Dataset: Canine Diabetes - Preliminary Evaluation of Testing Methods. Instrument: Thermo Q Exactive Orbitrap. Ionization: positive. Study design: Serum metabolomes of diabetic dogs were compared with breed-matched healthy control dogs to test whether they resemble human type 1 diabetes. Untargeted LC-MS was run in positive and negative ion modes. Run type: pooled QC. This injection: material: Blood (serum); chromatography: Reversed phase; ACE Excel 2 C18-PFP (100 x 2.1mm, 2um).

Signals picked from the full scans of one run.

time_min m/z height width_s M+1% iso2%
9.08 102.0609 2.8e5 7 - -
9.09 89.5066 1.2e6 5 - -
9.09 109.5215 4.5e5 27 - -
9.09 159.5777 3.9e5 2 15 -
9.09 148.0698 3.3e5 2 - -
9.09 139.1115 1.4e6 2 10 -
9.10 165.5645 5.5e5 2 12 -
9.10 312.1108 2.5e5 2 - -
9.10 156.5593 9.7e5 2 17 -
9.10 157.0857 5.1e5 4 10 -
9.10 271.1648 3.7e5 3 13 -
9.10 250.1641 2.7e5 2 - -
9.10 131.5333 2.5e5 26 - -
9.11 231.1222 2.5e5 2 - -
9.11 246.1693 1.3e6 2 10 -
9.11 173.1169 1.1e6 2 11 -
9.12 70.0125 8.0e5 9 - -
9.12 147.0620 3.4e5 2 - -
9.12 137.0959 7.9e5 2 9 -
9.12 181.5726 6.8e5 2 26 -
9.12 119.0854 5.6e5 2 11 -
9.12 273.1688 5.1e5 2 15 -
9.12 169.0454 3.5e5 2 17 -
9.12 280.0848 3.1e5 2 13 -
9.12 149.5514 2.6e5 2 - -
9.12 165.0908 2.8e5 2 - -
9.12 140.5460 2.8e5 2 - -
9.13 191.1062 3.3e5 2 11 -
9.14 148.0516 3.8e5 2 - -
9.14 89.5066 1.2e6 2 - -
9.14 82.5371 3.3e5 12 - -
9.14 102.0072 2.4e5 3 - -
9.15 82.0221 5.5e5 5 - -
9.15 138.5544 4.2e5 2 - -
9.15 329.1562 3.9e5 3 16 -
9.15 95.0438 2.6e5 25 - -
9.15 207.0987 2.5e5 2 - -
9.15 89.5066 1.2e6 3 - -
9.15 90.5067 2.6e5 8 - -
9.16 265.1037 3.2e5 2 15 -
9.16 277.0931 1.1e6 1 17 -
9.16 270.1690 3.6e5 4 - -
9.17 528.2790 3.1e5 2 68 -
9.17 237.1014 6.3e5 2 15 -
9.17 167.1064 3.1e5 7 17 -
9.17 243.1224 2.8e5 2 - -
9.18 79.0178 2.7e5 3 - -
9.18 328.0832 8.4e5 2 18 25
9.18 312.1109 8.4e5 2 14 -
9.18 317.0896 4.2e5 2 15 -
9.18 327.0747 3.7e5 2 - -
9.18 368.1764 3.6e5 1 50 -
9.18 101.0597 1.5e6 2 10 -
9.18 503.2154 1.4e6 2 27 6
9.18 197.1168 1.1e6 2 13 -
9.18 509.2322 9.5e5 2 29 4
9.18 111.5407 9.2e5 4 - -
9.18 148.5705 5.3e5 2 - -
9.18 169.0841 5.3e5 2 32 -
9.18 105.0909 5.3e5 2 - -
9.18 197.5855 4.3e5 2 23 -
9.18 185.0585 4.1e5 2 22 -
9.18 164.5456 5.3e5 2 21 -
9.18 278.1953 4.9e5 2 20 -
9.18 179.0689 4.7e5 2 20 -
9.18 271.0945 3.2e5 3 - -
9.19 242.1379 1.2e6 3 14 -
9.19 225.1116 3.8e5 4 - -
9.19 113.0354 2.7e5 4 - -
9.19 79.0178 2.7e5 2 - -
9.19 247.1071 6.4e5 2 13 -
9.20 459.1891 8.7e5 1 22 -
9.20 213.1116 7.5e5 2 14 -
9.20 148.0689 3.5e5 3 - -
9.20 230.1381 7.4e5 2 12 -
9.20 195.1011 2.8e5 2 - -
9.20 134.5461 1.2e6 4 - -
9.20 247.0934 8.3e5 5 - -
9.20 465.2062 7.0e5 1 22 -
9.20 202.1433 6.4e5 2 16 -
9.20 277.1026 6.4e5 2 - -
9.20 166.5676 4.9e5 4 36 -
9.20 156.0625 3.6e5 4 - -
9.20 352.1644 3.0e5 2 - -
9.20 283.0487 2.7e5 4 - -
9.20 274.1022 2.6e5 4 - -
9.21 139.1115 1.8e6 2 9 -
9.21 235.0934 1.7e6 2 14 -
9.21 231.1222 1.0e6 2 14 -
9.21 175.1325 5.5e5 2 9 -
9.21 198.1483 3.5e5 2 - -
9.21 152.5568 2.9e5 4 - -
9.21 141.0712 2.7e5 4 - -
9.21 127.0388 2.7e5 2 - -
9.21 302.1372 6.7e5 3 36 -
9.21 164.5668 3.2e5 3 - -
9.22 284.0571 2.1e6 3 15 15
9.22 399.1848 6.1e5 2 38 22
9.22 625.2491 4.9e5 2 31 -
9.22 325.0834 4.4e5 3 19 61
9.22 293.1347 2.8e5 2 - -
9.22 255.0573 2.8e5 2 - -
9.22 431.1348 1.3e6 2 21 18
9.22 430.1270 9.0e5 2 - -
9.22 83.0850 4.7e5 1 5 -
9.22 443.1618 4.5e5 2 25 -
9.22 164.0647 2.2e6 3 - -
9.22 97.1011 1.2e6 2 8 -
9.22 135.0802 1.0e6 2 10 -
9.22 107.0854 1.0e6 2 12 -
9.23 211.0935 3.3e5 2 - -
9.23 80.9478 4.6e5 3 - -
9.24 327.1041 2.5e5 1 20 -
9.24 143.5515 9.8e5 4 - -
9.24 147.0708 6.4e5 4 - -
9.24 309.1114 4.4e5 4 14 -
9.25 268.0847 1.1e6 4 - -
9.26 235.0934 1.0e6 2 14 -
9.26 230.1381 5.5e5 2 13 -
9.26 163.5439 3.4e5 2 21 -
9.26 177.0906 3.0e5 2 - -
9.26 159.5778 1.1e6 2 14 -
9.26 89.5066 1.0e6 2 - -
9.26 148.0698 6.0e5 2 - -
9.26 121.1011 3.2e5 2 - -
9.27 168.5831 2.6e5 2 - -
9.27 82.0221 5.1e5 3 - -
9.27 89.5067 1.2e6 2 - -
9.28 195.0998 3.9e5 4 15 -
9.28 155.1063 2.1e6 2 10 -
9.28 167.5752 7.1e5 2 16 -
9.28 137.0959 6.1e5 2 10 -
9.28 147.5638 4.6e5 2 - -
9.28 252.0900 2.7e5 2 - -
9.29 298.1771 3.5e5 2 13 -
9.29 279.1196 3.3e5 4 - -
9.29 275.1011 1.8e6 2 11 -
9.30 158.9610 5.5e5 79 - -
9.31 111.5367 4.6e5 130 - -
9.32 89.5066 1.3e6 2 - -
9.32 145.0349 7.5e5 25 - -
9.32 102.0608 3.0e5 6 - -
9.32 223.0937 2.5e5 2 - -
9.32 171.1488 2.0e6 3 10 -
9.32 183.0778 1.1e6 2 7 -
9.32 70.0125 7.6e5 24 - -
9.32 97.9913 4.2e5 89 - -
9.33 139.0176 7.7e5 89 - -
9.33 82.0221 5.6e5 3 - -
9.33 125.9860 1.8e6 45 4 -
9.33 102.5322 7.3e5 207 - -
9.33 79.0178 2.5e5 9 - -
9.34 82.5371 3.4e5 11 - -
9.34 157.0857 1.2e6 2 9 -
9.34 143.9965 3.4e5 25 - -
9.34 168.0672 1.6e6 2 17 -
9.34 197.1167 1.2e6 2 12 -
9.34 260.1849 7.3e5 2 14 -
9.34 170.5748 7.0e5 2 14 -
9.34 179.1062 5.6e5 2 13 -
9.34 167.5751 3.3e5 2 - -
9.35 97.5144 2.5e5 25 - -
9.35 101.0599 1.2e6 4 - -
9.35 208.1538 9.1e5 3 11 -
9.35 131.1065 5.0e5 4 8 -
9.35 156.0672 3.5e5 4 - -
9.35 170.0464 3.3e5 2 17 -
9.36 91.0274 1.0e6 45 - -
9.36 173.0298 3.6e5 25 - -
9.36 92.5223 4.0e5 13 - -
9.37 199.9870 7.0e5 88 - -
9.37 168.0157 3.1e5 25 - -
9.37 206.0806 2.8e5 2 - -
9.38 171.9926 5.5e5 89 - -
9.38 89.5066 1.3e6 1 - -
9.38 278.2107 3.0e5 2 20 -
9.39 82.0221 5.9e5 4 - -
9.40 89.5066 1.2e6 2 - -
9.41 243.1562 3.0e5 2 - -
9.41 167.5752 5.3e5 2 20 -
9.41 109.1012 1.7e6 2 9 -
9.41 173.1169 1.4e6 2 9 -
9.42 137.0959 7.0e5 3 10 -
9.42 195.0991 2.5e5 2 - -
9.42 147.5638 3.7e5 2 - -
9.43 89.5066 1.3e6 1 - -
9.43 82.0221 5.6e5 2 - -
9.44 245.1141 3.0e5 4 14 -
9.44 102.0062 2.9e5 3 - -
9.44 82.5371 3.2e5 3 - -
9.45 223.1322 4.8e5 4 12 -
9.45 216.1589 5.1e5 2 14 -
9.46 198.1484 3.3e5 2 12 -
9.47 345.2261 4.4e5 2 18 -
9.47 102.0604 2.8e5 7 - -
9.48 239.1252 2.8e5 5 - -
9.49 89.5066 1.2e6 1 - -
9.49 102.0064 2.9e5 8 - -
9.49 82.0221 5.5e5 2 - -
9.49 173.1168 3.6e5 2 11 -
9.50 405.2009 1.5e6 2 24 4
9.50 327.2155 2.6e5 3 24 -
9.51 89.5066 1.3e6 1 - -
9.51 90.5067 2.8e5 3 - -
9.52 245.1377 1.5e6 3 13 -
9.52 82.5371 3.5e5 7 - -
9.52 162.5591 2.9e5 3 20 -
9.52 245.1146 2.9e5 4 - -
9.52 183.0723 4.5e5 2 20 -
9.53 267.1196 8.3e5 5 14 -
9.53 227.1271 7.3e5 5 14 -
9.53 249.1090 3.7e5 5 17 -
9.53 223.1322 4.8e5 4 12 -
9.54 148.0698 1.2e6 2 - -
9.54 168.5830 8.4e5 2 - -
9.54 121.1011 7.3e5 2 10 -
9.54 180.0909 3.5e5 2 18 -
9.54 175.1325 3.4e5 2 15 -
9.54 138.5544 2.8e5 2 - -
9.54 218.2109 3.2e5 2 14 -
9.57 89.5066 1.4e6 2 - -
9.57 242.1294 5.4e5 2 15 34
9.58 90.5067 2.7e5 5 - -
9.58 215.1272 2.8e5 3 13 -
9.59 88.0756 2.8e5 173 - -
9.59 82.0221 6.1e5 7 - -
9.59 265.1039 2.8e5 2 17 -
9.60 82.5371 3.3e5 6 - -
9.60 102.0608 3.1e5 5 - -
9.62 203.1272 4.6e5 2 14 -
9.62 162.0672 2.5e5 2 20 -
9.62 245.1376 6.1e5 2 11 -
9.62 185.1166 5.1e5 3 13 -
9.62 155.1063 2.0e6 2 10 -
9.62 147.0619 1.7e6 2 - -
9.62 89.5066 1.4e6 3 - -
9.62 109.1011 1.2e6 2 9 -
9.62 147.5637 3.3e5 2 - -
9.63 173.1168 9.2e5 2 11 -
9.63 167.5751 5.2e5 2 18 -
9.63 137.0958 3.8e5 2 10 -
9.66 464.1906 1.0e6 2 27 -
9.66 285.1095 3.4e5 2 - -
9.67 161.0805 2.1e6 2 7 -
9.67 125.0596 1.9e6 2 8 -
9.67 537.2634 1.1e6 3 - -
9.67 171.5531 1.1e6 2 - -
9.67 292.2112 7.3e5 2 17 -
9.67 115.0752 6.4e5 2 5 -
9.67 192.0664 6.1e5 2 22 -
9.67 331.1054 4.0e5 4 19 -
9.67 341.0900 2.9e5 4 - -
9.67 531.2463 1.3e6 3 27 6
9.67 211.1323 7.6e5 2 16 -
9.67 155.5783 6.6e5 4 - -
9.67 186.0767 4.6e5 4 22 -
9.67 204.5935 3.8e5 3 24 -
9.67 308.1825 2.8e5 3 - -
9.68 231.1482 8.9e5 3 - -
9.68 176.0915 4.3e5 3 32 -
9.68 326.1263 9.9e5 4 - -
9.68 342.0985 7.6e5 3 17 34
9.68 291.1170 6.1e5 3 18 -
9.68 185.0839 4.5e5 3 - -
9.68 538.2665 3.1e5 3 23 -
9.68 223.1323 3.4e5 4 17 -
9.69 171.1011 2.2e6 2 10 -
9.69 189.1117 1.3e6 2 10 -
9.69 177.0905 1.0e6 2 13 -
9.69 125.0959 5.4e5 2 10 -
9.70 255.1565 3.1e5 4 7 -
9.70 233.1739 3.4e5 4 21 -
9.70 242.1744 1.0e6 2 14 -
9.70 264.1574 3.9e5 2 13 -
9.71 89.5066 1.2e6 4 - -
9.72 153.0907 3.9e5 3 11 -
9.72 146.0597 5.3e5 2 - -
9.72 147.0620 3.0e5 4 - -
9.73 70.0124 6.8e5 6 - -
9.73 89.5066 1.3e6 6 - -
9.73 82.0221 5.2e5 8 - -
9.73 90.5067 3.1e5 4 - -
9.73 102.0608 2.8e5 14 - -
9.74 155.1063 6.7e5 3 10 -
9.74 245.1378 2.8e5 2 11 -
9.75 233.0777 7.4e5 2 11 -
9.75 249.1089 7.3e5 2 - -
9.75 152.1067 5.5e5 2 11 -
9.76 227.1273 6.9e5 2 12 -
9.76 244.1538 4.5e5 2 14 -
9.77 186.0767 3.1e5 2 17 -
9.77 264.1798 1.6e6 2 14 -
9.77 326.1264 8.1e5 2 13 -
9.77 125.0959 5.9e5 2 10 -
9.77 342.0985 5.0e5 2 16 32
9.77 531.2466 4.8e5 1 30 -
9.77 155.5783 4.5e5 2 24 -
9.77 537.2635 3.6e5 1 29 -
9.77 291.1171 3.6e5 2 - -
9.77 211.1322 3.1e5 3 - -
9.77 176.0915 2.6e5 2 - -
9.77 189.1117 1.6e6 2 11 -
9.78 181.1219 3.0e5 3 13 -
9.79 276.0405 6.4e5 2 14 -
9.79 254.0586 1.5e6 2 11 4
9.79 286.2004 1.5e6 2 16 -
9.81 188.5804 8.9e5 2 18 -
9.81 294.1003 3.5e5 2 14 -
9.81 234.1005 3.0e5 1 29 -
9.81 246.1693 2.5e5 2 - -
9.82 260.1849 1.1e6 2 18 -
9.82 151.1114 5.0e5 2 12 -
9.82 133.1009 4.5e5 2 12 -
9.82 147.5538 3.1e5 2 - -
9.82 179.1062 2.9e5 2 14 -
9.82 176.0533 2.9e5 2 31 -
9.83 89.5066 1.1e6 2 - -
9.83 102.0072 2.5e5 6 - -
9.83 82.0221 5.4e5 6 - -
9.83 172.0696 4.7e5 2 - -
9.83 205.1219 4.5e5 3 16 -
9.83 464.1904 3.2e5 2 26 -
9.83 90.5067 3.1e5 6 - -
9.83 240.1586 4.8e5 2 15 -
9.83 159.1166 4.1e5 2 12 -
9.83 261.1089 3.5e5 4 18 -
9.84 256.1532 2.7e5 3 13 -
9.84 141.5538 5.3e5 2 - -
9.85 242.6139 4.3e5 2 - -
9.85 154.0784 3.2e5 2 31 -
9.85 164.0633 2.8e5 2 - -
9.85 227.1271 1.4e6 4 12 -
9.85 139.1114 1.2e6 2 11 -
9.85 222.1005 9.0e5 2 24 -
9.85 282.1004 5.9e5 2 13 -
9.85 298.0726 4.7e5 2 14 16
9.85 443.1943 4.1e5 1 24 -
9.85 121.1011 3.8e5 2 10 -
9.85 323.1269 3.4e5 2 16 -
9.85 150.5592 3.2e5 2 14 -
9.86 130.0649 8.1e5 2 12 -
9.87 273.1688 2.1e6 2 16 2
9.87 318.2266 5.6e5 2 18 -
9.87 367.2079 3.6e5 2 18 -
9.87 171.1375 4.9e5 2 12 -
9.87 153.1271 2.9e5 2 - -
9.88 89.5066 1.2e6 2 - -
9.88 363.2154 1.8e6 2 25 3
9.88 262.6245 2.9e5 2 39 -
9.89 244.1536 6.5e5 4 - -
9.89 168.0671 3.7e5 2 - -
9.89 209.1166 3.2e5 4 13 -
9.89 174.0672 4.4e5 3 20 -
9.89 216.1589 2.4e5 3 - -
9.90 82.0221 5.1e5 2 - -
9.90 232.1536 2.8e5 2 - -
9.90 189.1117 5.8e5 2 10 -
9.90 92.5223 3.5e5 20 - -
9.90 155.0594 3.8e5 2 16 -
9.91 70.0124 6.8e5 10 - -
9.91 277.1402 5.4e5 2 14 -
9.91 173.1168 5.3e5 2 11 -
9.91 237.1477 3.7e5 2 15 -
9.91 113.0958 4.4e5 2 9 -
9.91 147.0620 3.7e5 2 - -
9.91 151.0750 4.4e5 2 9 -
9.92 102.0062 3.1e5 6 - -
9.93 82.0221 5.5e5 4 - -
9.93 372.1574 3.3e5 2 31 35
9.93 223.1686 3.9e5 4 17 -
9.94 152.0161 7.7e5 2 8 7
9.94 296.0697 6.4e5 3 15 -
9.94 327.2156 2.6e5 2 23 -
9.94 167.0851 4.1e5 2 14 -
9.95 157.1220 1.4e6 2 10 -
9.95 139.1115 6.6e5 2 12 -
9.95 70.0124 6.2e5 3 - -
9.96 124.1119 1.1e6 2 10 -
9.96 146.0640 5.6e5 2 - -
9.96 153.5483 4.0e5 2 19 -
9.96 249.0904 3.5e5 2 - -
9.96 90.5067 3.4e5 6 - -
9.96 166.0754 1.6e6 2 16 -
9.96 170.1172 1.6e6 2 10 -
9.96 362.1158 7.6e5 2 18 5
9.96 89.5066 1.2e6 3 - -
9.96 154.9899 4.5e5 88 - -
9.96 261.1090 2.7e5 3 14 -
9.97 90.5067 3.4e5 3 - -
9.97 222.1459 3.0e5 8 - -
9.98 175.0749 2.6e5 2 - -
9.98 113.0959 4.3e5 2 9 -
9.98 293.1351 3.0e5 2 15 -
9.98 274.2005 2.7e5 1 - -
9.99 251.1246 2.0e6 1 14 -
9.99 229.1428 1.9e6 2 13 -
9.99 211.1323 5.1e5 2 17 -
9.99 200.1640 4.4e5 10 13 -
9.99 216.1588 5.3e5 2 11 -
9.99 271.1530 3.6e5 2 15 -
